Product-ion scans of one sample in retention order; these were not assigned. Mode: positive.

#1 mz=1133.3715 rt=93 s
152.0565 [652], 153.0592 [41], 284.0987 [999], 285.1014 [133], 567.1893 [95], 568.1924 [30]

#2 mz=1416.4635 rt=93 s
152.0557 [341], 284.0987 [999], 285.1005 [136], 286.1033 [24], 567.1880 [288], 568.1912 [84], 569.1873 [27]

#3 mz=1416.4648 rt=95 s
152.0561 [247], 153.0598 [24], 281.7500 [26], 284.0978 [999], 284.9538 [26], 285.1021 [114], 287.1498 [21], 306.0820 [42], 308.0813 [21], 567.1876 [247], 568.1902 [107], 568.6754 [25], 569.2181 [30], 589.1837 [24], 728.7192 [21], 850.3542 [24]

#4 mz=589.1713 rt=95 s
135.0322 [77], 145.1046 [72], 152.0571 [361], 153.0681 [88], 173.0896 [74], 173.1340 [77], 174.0389 [954], 247.0553 [74], 264.0484 [70], 304.1502 [72], 306.0817 [999], 307.0808 [142], 308.9824 [82], 309.0488 [81], 310.1404 [81], 341.0554 [103], 359.0559 [81], 451.7777 [145]

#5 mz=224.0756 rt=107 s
58.0557 [87], 99.9478 [88], 101.0243 [815], 107.0479 [157], 111.0080 [195], 113.9649 [74], 119.0708 [87], 120.0840 [97], 129.0155 [117], 136.0728 [108], 136.0945 [131], 138.9964 [77], 142.0947 [74], 143.0317 [999], 155.0192 [76], 158.9955 [116], 177.0145 [74], 206.1192 [73]

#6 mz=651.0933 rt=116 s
109.0477 [117], 112.0526 [327], 135.0287 [115], 148.9985 [117], 152.0558 [999], 163.0467 [143], 176.9966 [495], 195.0069 [125], 274.9672 [192], 340.9901 [131], 376.0024 [100], 389.0027 [176], 467.7398 [107], 476.0762 [119], 540.0515 [565], 622.0298 [377], 623.0367 [129], 651.0956 [137]

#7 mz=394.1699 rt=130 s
90.9805 [113], 91.0557 [148], 99.0711 [142], 107.0471 [117], 119.0494 [209], 137.0594 [977], 138.0620 [242], 145.0615 [109], 147.0440 [999], 148.0452 [156], 151.0723 [115], 152.0063 [144], 157.0510 [111], 164.0457 [201], 165.0404 [129], 179.0685 [648], 180.0735 [135], 197.0793 [117]

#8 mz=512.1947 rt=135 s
81.0376 [115], 84.0818 [129], 85.0546 [76], 104.0584 [104], 111.0444 [112], 127.0424 [79], 127.0793 [114], 135.0503 [125], 139.0380 [719], 140.0477 [104], 141.1675 [91], 163.0445 [115], 171.0643 [999], 172.0655 [280], 173.0711 [124], 181.0771 [89], 198.0602 [76], 302.9340 [69]

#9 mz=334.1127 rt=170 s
85.0303 [137], 97.0301 [96], 109.0262 [84], 110.0593 [34], 123.0437 [39], 127.0366 [54], 133.0154 [51], 136.9891 [51], 137.0238 [999], 138.0268 [117], 139.0363 [43], 141.0732 [42], 145.0520 [48], 155.0333 [456], 155.1926 [39], 156.0376 [116], 171.1071 [38], 209.0608 [39]

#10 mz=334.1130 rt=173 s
85.0292 [52], 97.0276 [42], 109.0273 [41], 111.0434 [30], 115.0369 [25], 127.0373 [49], 137.0226 [999], 138.0257 [103], 145.0481 [27], 155.0340 [397], 156.0362 [38]

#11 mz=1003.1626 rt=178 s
155.0440 [56], 268.9809 [72], 277.0004 [62], 352.9915 [118], 361.9730 [150], 369.0074 [180], 371.0041 [999], 372.0075 [155], 373.0065 [363], 374.0110 [97], 375.0053 [119], 379.0317 [70], 389.0162 [81], 525.0286 [138], 533.0560 [144], 687.0825 [476], 688.0888 [189], 689.0907 [66]

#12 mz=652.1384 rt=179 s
81.0341 [31], 99.0424 [33], 109.0300 [33], 145.0525 [44], 155.0343 [173], 156.0682 [30], 334.1092 [48], 339.0688 [999], 340.0729 [82], 355.0347 [127], 373.0430 [177], 391.0468 [34], 417.0317 [30], 509.0579 [121], 510.0603 [43], 527.0722 [86], 536.1015 [29], 622.0281 [100]

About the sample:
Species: Solanum tuberosum
Instrument: maXis Impact
Flesh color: White
Strain: Atlantic
Treatment: Steamed
Material: potato tuber
Method: C18 reversed-phase, positive polarity, maXis Impact
Title: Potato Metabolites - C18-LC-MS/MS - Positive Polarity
